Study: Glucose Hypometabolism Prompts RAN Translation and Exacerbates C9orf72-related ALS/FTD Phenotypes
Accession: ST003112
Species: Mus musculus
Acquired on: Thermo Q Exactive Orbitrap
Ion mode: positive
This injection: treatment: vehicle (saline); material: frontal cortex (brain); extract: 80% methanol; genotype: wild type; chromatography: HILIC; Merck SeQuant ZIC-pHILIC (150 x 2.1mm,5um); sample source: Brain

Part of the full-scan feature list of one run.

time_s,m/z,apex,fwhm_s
232,83.060,4.1e6,9
240,163.132,2.8e6,12
240,250.092,1.1e6,17
242,222.184,1.6e6,33
251,163.132,2.7e6,8
254,208.169,1.9e6,28
258,83.060,4.0e6,8
264,246.169,1.6e6,31
270,168.065,3.4e6,7
270,81.044,1.7e6,52
275,168.065,4.0e6,8
275,150.054,1.2e6,15
280,130.159,1.2e7,21
280,124.086,6.7e5,128
286,247.166,1.6e6,123
286,130.086,1.0e6,30
286,105.042,6.1e5,167
288,257.098,8.3e6,13
289,252.143,4.9e6,13
289,235.117,3.8e6,13
289,217.106,3.1e6,13
289,173.080,1.1e6,13
289,171.112,6.1e5,154
295,83.060,4.5e6,8
295,118.086,6.6e5,160
300,232.153,9.9e6,15
302,163.132,3.1e6,56
305,81.044,1.5e6,19
306,83.060,5.0e6,18
307,150.112,1.5e6,7
308,105.042,6.3e5,8
310,543.184,8.2e5,17
311,268.118,2.7e6,19
311,309.129,6.3e5,17
312,479.190,2.7e6,24
312,118.086,8.1e5,17
313,268.103,3.7e8,20
313,114.091,1.4e6,11
313,81.045,1.1e6,7
314,269.100,3.5e6,21
317,268.091,2.0e6,21
320,180.137,6.0e6,39
320,172.132,6.4e5,16
321,236.163,2.7e6,27
323,137.058,9.3e5,7
323,229.154,7.0e5,15
324,83.060,5.0e6,25
326,136.061,5.9e7,14
326,137.058,1.1e6,7
326,113.070,8.3e5,5
328,163.132,3.1e6,58
328,123.055,2.2e6,43
328,114.091,1.2e6,16
328,177.088,7.4e5,16
333,81.044,1.4e6,84
339,118.086,7.2e5,9
339,270.169,6.2e5,17
340,227.124,3.6e7,14
340,172.119,2.0e6,19
342,114.066,1.2e8,14
342,115.069,5.6e6,14
342,136.048,2.1e6,15
342,115.063,1.4e6,14
342,228.121,8.0e5,13
342,249.106,7.9e5,9
344,114.091,9.7e5,10
345,146.117,1.8e7,17
345,130.086,2.3e6,14
345,147.120,1.4e6,17
349,218.138,1.7e7,14
351,123.055,2.0e6,43
353,102.127,1.2e6,15
354,241.154,7.1e6,16
354,158.117,2.6e6,13
356,138.054,1.4e6,11
356,118.086,1.0e6,21
357,143.081,1.5e6,11
358,234.076,1.3e6,10
358,171.112,1.1e6,42
358,104.070,8.8e5,20
359,229.154,2.5e6,14
361,105.042,6.8e5,86
366,250.104,7.9e5,13
367,138.042,1.1e6,5
367,166.122,1.0e6,33
369,83.060,4.1e6,10
371,137.045,8.5e7,14
371,271.073,3.7e6,10
371,195.098,1.8e6,23
371,273.083,1.8e6,11
371,178.072,1.7e6,14
371,210.148,6.6e5,35
372,159.027,1.8e7,16
372,175.001,5.0e6,15
372,200.053,5.0e6,16
372,118.086,1.0e6,11
372,116.107,9.8e5,24
373,295.065,8.9e6,13
373,181.009,7.1e5,18
374,137.040,6.4e5,18
377,83.060,3.9e6,18
379,182.080,1.3e6,17
381,178.122,3.2e6,36
382,102.066,6.9e5,14
386,144.101,2.7e6,13
390,262.164,3.5e6,12
391,118.086,8.1e5,5
392,196.132,5.2e6,38
392,196.080,6.8e5,10
394,166.086,2.8e7,13
394,120.080,5.9e6,13
394,114.091,1.2e6,55
394,207.112,7.5e5,13
395,123.055,1.8e6,6
396,76.075,2.5e6,11
397,83.060,4.3e6,10
401,118.122,3.3e6,16
401,204.132,2.0e6,15
401,204.130,1.9e6,11
401,123.055,1.7e6,10
401,86.096,1.5e6,6
403,205.120,1.0e6,15
404,204.122,3.0e8,15
405,227.085,2.8e6,11
405,114.091,1.3e6,84
406,132.101,3.5e7,14
406,86.096,2.1e6,7
406,173.128,1.2e6,12
408,133.105,2.1e6,12
408,105.042,6.7e5,20
409,136.075,3.4e6,19
410,152.106,2.5e6,17
410,123.055,1.7e6,15
411,163.132,3.5e6,33
411,268.103,1.0e6,58
415,83.060,3.9e6,15
416,118.086,1.0e8,12
416,176.139,9.3e6,11
417,291.069,1.2e7,17
417,307.042,3.5e6,17
417,332.095,2.8e6,17
417,104.070,7.5e5,32
419,559.148,3.9e6,12
419,537.167,3.1e6,12
420,81.044,1.0e6,5
420,138.042,7.3e5,15
421,137.045,5.5e7,13
421,269.087,3.4e7,13
421,220.117,1.4e7,10
421,242.099,5.0e6,8
421,178.072,9.9e5,15
422,327.140,3.5e6,16
422,245.148,1.2e6,12
422,86.096,9.4e5,6
425,248.148,5.3e6,12
425,212.127,1.0e6,17
426,423.133,2.4e6,10
426,133.105,1.2e6,11
426,86.096,1.2e6,10
427,83.060,3.8e6,6
428,163.132,3.6e6,27
428,90.066,8.4e5,11
430,133.071,9.4e6,11
430,287.117,1.3e6,10
430,171.027,1.2e6,14
430,156.057,9.7e5,13
430,136.061,6.8e5,39
431,155.053,3.1e7,13
433,162.075,1.9e7,11
433,151.086,2.2e6,18
433,123.055,1.6e6,19
433,130.049,9.8e5,11
433,116.070,6.6e5,13
436,138.054,1.5e7,11
436,139.058,1.0e6,11
440,245.160,2.9e6,12
440,185.064,2.7e6,12
440,171.076,1.2e6,13
441,83.060,3.2e6,10
446,141.065,4.2e6,11
446,163.132,3.2e6,15
450,487.176,5.1e6,10
450,205.096,4.6e6,14
450,188.070,2.1e6,14
450,138.091,1.1e6,16
450,302.145,9.0e5,11
450,367.142,6.5e5,14
451,244.092,1.2e7,13
451,112.050,6.0e6,13
451,266.074,1.9e6,11
453,150.058,2.3e7,11
453,133.031,2.3e6,11
453,123.055,1.4e6,39
455,286.104,1.4e6,11
460,81.044,1.2e6,83
463,263.156,7.8e5,13
464,203.138,2.2e6,13
465,227.085,3.7e7,14
465,205.104,1.8e7,12
465,145.071,5.0e6,11
465,133.072,3.0e6,12
465,243.059,2.8e6,15
465,104.070,1.3e6,52
465,228.082,8.1e5,14
466,282.118,3.1e6,16
466,176.127,8.3e5,11
468,74.096,7.1e5,36
469,171.112,1.0e6,87
470,130.086,6.3e6,12
470,148.096,1.2e6,15
475,136.061,6.2e5,34
479,117.073,7.6e5,4
479,144.982,6.6e5,58
480,182.117,1.7e6,38
480,187.107,1.6e6,11
482,118.086,2.5e7,12
482,212.094,2.8e6,106
482,123.055,1.5e6,16
482,114.091,1.2e6,5
482,72.081,1.0e6,7
482,70.065,7.1e5,5
484,241.154,4.3e6,14
484,194.117,1.2e6,27
484,132.101,8.4e5,6
484,159.112,7.5e5,13
485,160.096,1.6e6,7
486,198.088,6.4e6,11
487,116.070,1.2e8,10
487,104.107,2.7e7,4
487,299.117,1.8e7,12
487,117.073,6.7e6,12
487,277.135,4.1e6,11
487,166.086,1.1e6,20
487,157.097,1.1e6,10
487,70.065,9.8e5,7
487,203.138,7.4e5,11
487,124.086,7.1e5,31
488,170.092,4.9e6,25
488,284.098,3.2e6,14
488,152.056,1.7e6,14
488,315.091,1.5e6,12
488,306.079,1.3e6,16
490,231.169,3.6e6,11
491,168.101,3.3e6,14
492,114.091,1.1e6,10
493,181.028,1.3e6,163
493,219.097,9.2e5,12
494,229.154,1.6e6,14
494,222.054,7.3e5,168
494,241.078,6.2e5,13
497,104.107,1.3e8,17
499,104.103,1.0e6,16
500,105.110,7.3e6,7
502,114.066,1.7e6,13
502,114.091,1.2e6,11
503,143.081,7.8e5,11
504,371.149,3.2e6,10
504,123.055,1.5e6,12
504,349.168,7.9e5,11
506,114.091,1.3e6,15
508,162.112,3.3e8,7
508,160.133,4.0e7,7
509,146.117,4.6e7,6
509,168.101,4.2e6,4
509,163.109,1.2e6,7
509,182.117,8.0e5,6
510,211.068,9.9e5,11
510,189.086,6.4e5,16
511,104.103,1.6e6,5
512,105.104,1.3e6,7
514,104.107,3.4e8,12
514,207.206,2.9e6,5
514,265.211,2.6e6,6
515,270.201,1.1e6,6
516,105.110,2.0e7,13
516,104.103,1.9e6,7
520,132.101,1.4e6,50
522,182.080,1.1e7,14
522,86.096,3.2e6,5
522,114.091,1.3e6,42
522,136.075,1.2e6,14
522,165.054,9.4e5,14
522,148.113,8.8e5,23
522,265.111,6.8e5,16
523,123.055,1.4e6,53
523,116.107,6.0e5,16
525,83.060,2.4e6,7
525,104.103,8.8e5,6
526,122.081,1.8e6,6
526,144.065,8.3e5,6
527,161.091,7.7e6,12
528,86.096,4.5e6,13
528,173.091,7.7e5,11
531,83.060,2.4e6,6
532,118.086,4.8e6,15
532,187.036,1.3e6,10
533,170.092,9.2e6,14
533,139.050,2.6e6,10
536,175.107,5.8e6,13
536,244.128,8.2e5,13
539,157.060,2.2e6,10
540,176.127,6.6e5,11
541,105.042,7.7e5,45
544,203.102,7.2e5,13
546,385.127,1.4e6,14
547,176.091,5.8e6,11
547,104.070,2.3e6,29
547,252.143,7.0e5,13
553,126.102,1.6e6,28
553,247.139,7.7e5,14
555,106.086,6.6e6,14
555,81.044,9.7e5,39
555,171.112,9.2e5,39
556,144.982,9.6e5,40
558,219.097,2.4e6,8
558,166.053,1.4e6,9
558,174.087,7.3e5,10
559,163.132,3.9e6,105
559,198.088,9.7e5,7
560,83.060,3.3e6,21
560,336.086,1.3e6,6
561,132.076,2.7e8,4
561,114.066,2.3e6,56
563,280.091,4.8e6,10
563,537.193,1.5e6,6
563,296.065,6.5e5,10
564,515.211,3.9e6,7
565,163.132,3.6e6,6
565,646.280,8.7e5,7
566,258.109,1.3e8,14
566,83.060,3.5e6,8
566,81.044,1.0e6,91
569,389.178,1.4e7,12
570,132.066,1.1e6,17
570,651.316,9.1e5,11
571,520.247,1.4e6,12
572,134.083,7.9e5,23
572,132.092,7.3e5,13
573,132.080,5.4e6,22
573,154.058,4.4e6,18
573,285.127,1.8e6,19
573,132.084,1.6e6,23
573,136.047,9.9e5,19
574,525.283,1.0e7,11
574,394.214,1.1e6,10
574,787.421,8.7e5,11
574,170.032,6.2e5,13
576,132.076,1.1e9,28
576,263.145,1.5e8,15
576,133.079,4.7e7,23
576,133.073,1.1e7,28
576,264.142,2.9e6,14
576,416.196,1.3e6,15
576,656.352,1.3e6,12
578,132.071,6.8e6,11
578,132.083,3.1e6,18
579,114.066,1.8e7,48
579,132.092,8.5e5,14
580,132.071,5.3e6,19
580,83.060,3.1e6,15
582,90.055,1.2e7,8
582,129.066,7.3e6,10
582,132.087,1.1e6,11
583,230.095,1.8e6,14
584,120.065,1.0e7,6
584,276.143,3.0e6,11
585,90.055,1.8e7,11
586,83.060,2.7e6,6
586,217.129,1.1e6,18
588,131.081,7.7e5,12
588,361.163,6.3e5,14
589,120.065,1.2e7,8
589,102.055,7.3e5,13
589,132.101,6.7e5,12
589,343.163,6.3e5,16
590,262.127,6.1e5,10
591,114.091,1.2e6,39
592,123.055,1.4e6,37
594,146.092,6.9e6,11
595,189.123,6.5e5,13
599,247.057,1.8e6,11
600,104.070,1.1e7,4
600,83.060,2.5e6,6
600,248.112,1.5e6,8
600,110.027,7.5e5,10
601,144.982,6.8e5,13
602,156.076,1.7e7,17
602,169.058,3.5e6,7
603,176.102,7.3e6,8
603,163.132,4.4e6,57
605,90.055,3.1e6,5
605,101.071,1.2e6,5
606,104.066,9.9e5,12
607,105.073,1.1e7,8
607,104.065,6.3e5,7
608,84.044,2.4e6,6
608,126.016,7.5e5,13
609,147.076,4.3e8,14
609,130.049,1.1e8,14
609,167.048,2.0e7,6
